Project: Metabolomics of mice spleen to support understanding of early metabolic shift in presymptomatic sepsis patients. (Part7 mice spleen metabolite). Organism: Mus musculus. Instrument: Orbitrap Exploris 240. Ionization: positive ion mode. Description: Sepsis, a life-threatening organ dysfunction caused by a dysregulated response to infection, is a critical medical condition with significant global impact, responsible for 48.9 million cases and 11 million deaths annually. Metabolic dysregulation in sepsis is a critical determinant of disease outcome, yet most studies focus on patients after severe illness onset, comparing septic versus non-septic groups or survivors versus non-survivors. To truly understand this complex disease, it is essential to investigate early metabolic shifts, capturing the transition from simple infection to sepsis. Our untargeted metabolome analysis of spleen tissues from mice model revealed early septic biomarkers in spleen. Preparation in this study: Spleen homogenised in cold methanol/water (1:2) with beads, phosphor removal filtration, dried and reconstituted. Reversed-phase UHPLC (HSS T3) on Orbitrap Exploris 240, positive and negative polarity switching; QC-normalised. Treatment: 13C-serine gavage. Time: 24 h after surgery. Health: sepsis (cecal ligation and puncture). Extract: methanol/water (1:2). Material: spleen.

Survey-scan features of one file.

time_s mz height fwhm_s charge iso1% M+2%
341 346.197 4.2e5 3 - - -
341 398.142 3.8e5 3 - - -
341 301.116 3.7e5 9 - - -
341 177.112 3.4e5 3 - - -
341 354.166 2.8e5 3 - - -
342 241.116 2.6e6 3 1 9 -
342 292.133 2.3e6 3 - - -
342 758.240 2.1e6 3 - - -
342 758.040 1.9e6 3 1 14 -
342 359.240 1.9e6 3 1 16 -
342 758.441 1.7e6 3 - - -
342 401.240 1.5e6 3 - - -
342 132.102 1.3e6 6 - - -
342 173.128 1.2e6 3 - - -
342 947.297 1.1e6 3 2 84 -
342 947.549 1.0e6 3 - - -
342 201.123 9.7e5 3 - - -
342 758.641 8.7e5 4 - - -
342 757.839 8.4e5 3 1 56 -
342 496.628 6.6e5 3 3 76 -
342 346.137 6.5e5 3 - - -
342 444.294 5.9e5 2 - - -
342 357.213 5.8e5 4 - - -
342 189.123 5.4e5 3 - - -
342 947.047 5.3e5 3 - - -
342 948.049 5.2e5 3 - - -
342 296.653 4.2e5 3 - - -
342 222.144 3.6e5 3 - - -
342 319.059 3.5e5 3 - - -
342 632.035 3.3e5 3 - - -
342 500.607 3.1e5 4 3 71 -
342 744.438 3.0e5 3 - - -
342 412.735 2.8e5 3 2 58 -
342 331.198 6.7e5 4 - - -
342 418.907 6.7e5 3 3 89 -
342 351.166 5.6e5 3 - - -
342 627.857 5.1e5 3 2 69 -
342 608.971 4.1e5 3 3 97 -
342 345.250 3.9e5 3 - - -
343 717.876 3.2e5 3 2 68 -
344 318.202 2.6e6 3 1 15 -
344 233.150 2.2e6 3 - - -
344 565.260 6.8e5 3 - - -
344 530.282 6.2e5 3 1 31 -
344 778.048 6.0e5 3 1 49 -
344 455.609 5.4e5 3 - - -
344 213.160 5.4e5 3 - - -
344 478.807 5.0e5 3 - - -
344 515.282 4.0e5 3 - - -
344 610.283 3.9e5 3 - - -
344 682.910 2.9e5 3 2 109 -
344 72.081 2.5e6 3 - - -
344 268.127 1.7e6 3 - - -
344 778.450 1.5e6 3 - - -
344 229.118 1.5e6 3 - - -
344 225.121 1.4e6 3 - - -
344 768.040 1.0e6 3 - - -
344 778.249 9.9e5 3 - - -
344 959.798 9.9e5 3 2 63 -
344 960.048 9.5e5 3 - - -
344 654.028 9.4e5 3 3 93 -
344 768.441 8.7e5 3 - - -
344 104.071 8.5e5 3 - - -
344 778.651 8.3e5 3 - - -
344 317.161 7.9e5 3 - - -
344 768.240 7.4e5 3 - - -
344 430.302 5.9e5 3 - - -
344 562.315 5.9e5 3 2 61 -
344 783.844 5.8e5 3 - - -
344 778.852 5.8e5 3 - - -
344 972.811 5.3e5 3 - - -
344 475.746 5.1e5 3 - - -
344 783.645 4.7e5 4 - - -
344 784.045 4.6e5 3 - - -
344 960.549 4.3e5 3 - - -
344 352.198 4.3e5 3 - - -
344 212.092 4.2e5 3 - - -
344 768.641 4.0e5 3 - - -
344 783.444 3.9e5 2 - - -
344 959.547 3.7e5 3 - - -
344 899.012 3.6e5 2 - - -
344 486.732 3.5e5 3 - - -
344 767.839 3.4e5 3 - - -
344 428.256 3.4e5 3 - - -
344 972.559 3.2e5 4 2 77 -
344 617.650 2.9e5 3 3 86 -
345 384.772 1.4e6 3 2 64 -
345 373.281 8.5e5 5 1 15 -
345 652.709 7.7e5 4 3 81 -
345 630.350 6.4e5 3 3 124 -
345 228.134 6.1e5 3 - - -
345 456.762 5.5e5 4 2 35 -
345 308.158 4.1e5 3 - - -
345 535.327 4.0e5 3 - - -
345 421.256 3.7e5 3 - - -
346 442.518 3.0e6 3 - - -
346 800.059 2.9e6 3 - - -
346 596.681 2.4e6 3 3 88 -
346 582.300 1.3e6 3 - - -
346 799.459 1.3e6 3 1 63 -
346 606.991 1.2e6 3 - - -
346 614.654 7.5e5 3 3 92 -
346 788.249 7.2e5 3 - - -
346 443.019 6.7e5 3 - - -
346 666.550 6.0e5 3 3 78 -
346 456.293 5.7e5 3 - - -
346 485.236 5.5e5 3 - - -
346 804.254 5.3e5 3 - - -
346 647.836 4.8e5 3 2 97 -
346 803.854 4.6e5 3 - - -
346 810.644 3.9e5 3 - - -
346 495.267 3.7e5 2 - - -
346 602.004 3.5e5 3 3 94 -
346 910.487 3.4e5 3 - - -
346 65.596 3.3e5 3 - - -
346 425.222 3.2e5 3 2 76 -
346 810.442 3.0e5 3 - - -
346 416.287 2.9e5 3 - - -
346 281.149 3.3e6 3 1 13 -
346 800.260 1.8e6 3 - - -
346 162.076 1.1e6 3 - - -
346 275.124 8.7e5 3 - - -
346 360.870 8.6e5 3 3 47 -
346 788.450 5.7e5 4 - - -
346 804.054 5.2e5 3 - - -
346 494.265 5.0e5 3 - - -
346 788.651 4.8e5 3 - - -
346 359.229 4.6e5 3 - - -
346 788.850 4.4e5 3 - - -
346 788.048 3.5e5 3 - - -
346 666.384 3.0e5 3 3 132 -
347 595.325 3.1e6 3 2 59 -
347 412.219 1.1e6 3 - - -
347 567.293 8.7e5 3 2 49 -
347 283.126 8.5e5 3 - - -
347 401.287 5.3e5 3 - - -
347 304.187 3.2e5 5 - - -
347 458.256 3.2e5 3 - - -
348 242.100 2.5e6 3 - - -
348 360.213 8.6e5 3 - - -
348 373.208 8.3e5 3 - - -
348 290.171 5.6e5 3 - - -
348 202.107 4.8e5 3 - - -
348 571.315 4.3e5 5 2 69 -
348 90.055 3.9e5 3 - - -
348 393.225 3.7e5 3 - - -
348 693.854 3.1e5 3 - - -
348 615.144 3.0e5 3 - - -
348 473.239 3.3e6 3 - - -
348 259.105 2.6e6 3 1 13 -
348 282.142 1.9e6 4 1 12 -
348 404.229 1.4e6 3 1 24 -
348 456.234 9.2e5 3 - - -
348 643.341 6.6e5 3 - - -
348 430.303 5.2e5 3 - - -
348 352.187 5.2e5 3 - - -
348 269.159 4.1e5 5 - - -
348 275.079 3.0e5 3 - - -
349 379.197 8.7e5 3 - - -
349 927.043 8.7e5 3 2 85 -
349 460.751 7.9e5 3 2 36 -
349 333.156 7.5e5 3 - - -
349 384.115 6.7e5 3 - - -
349 464.025 6.4e5 3 2 56 -
349 388.219 5.5e5 3 - - -
349 544.234 4.1e5 3 2 34 -
349 420.235 3.7e5 3 - - -
349 555.327 3.3e5 3 - - -
349 444.246 2.9e5 5 - - -
350 136.076 1.7e6 3 - - -
350 400.198 9.8e5 5 1 25 -
350 218.079 8.2e5 3 - - -
350 137.060 8.1e5 3 - - -
350 331.198 6.9e5 3 - - -
350 464.275 5.6e5 3 - - -
350 414.253 5.6e5 3 2 33 -
350 696.715 5.6e5 3 3 82 -
350 436.218 5.6e5 3 - - -
350 636.337 5.3e5 3 3 85 -
350 104.053 5.3e5 3 - - -
350 625.691 4.8e5 3 3 86 -
350 68.708 3.8e5 3 - - -
350 68.745 3.6e5 3 - - -
350 404.193 2.2e6 3 1 22 -
350 297.145 1.5e6 3 - - -
350 288.192 9.5e5 5 - - -
350 782.453 9.1e5 3 - - -
350 460.027 8.4e5 3 - - -
350 460.277 8.1e5 2 - - -
350 919.045 7.8e5 3 2 107 -
350 782.252 6.8e5 3 - - -
350 631.006 5.3e5 3 3 103 -
350 666.115 4.3e5 3 - - -
350 620.361 4.3e5 3 - - -
350 782.052 3.4e5 3 1 70 -
350 705.393 3.2e5 3 3 89 -
350 758.108 3.2e5 3 3 150 -
350 665.866 3.0e5 3 2 101 -
350 782.853 3.0e5 3 - - -
351 143.118 1.6e6 3 - - -
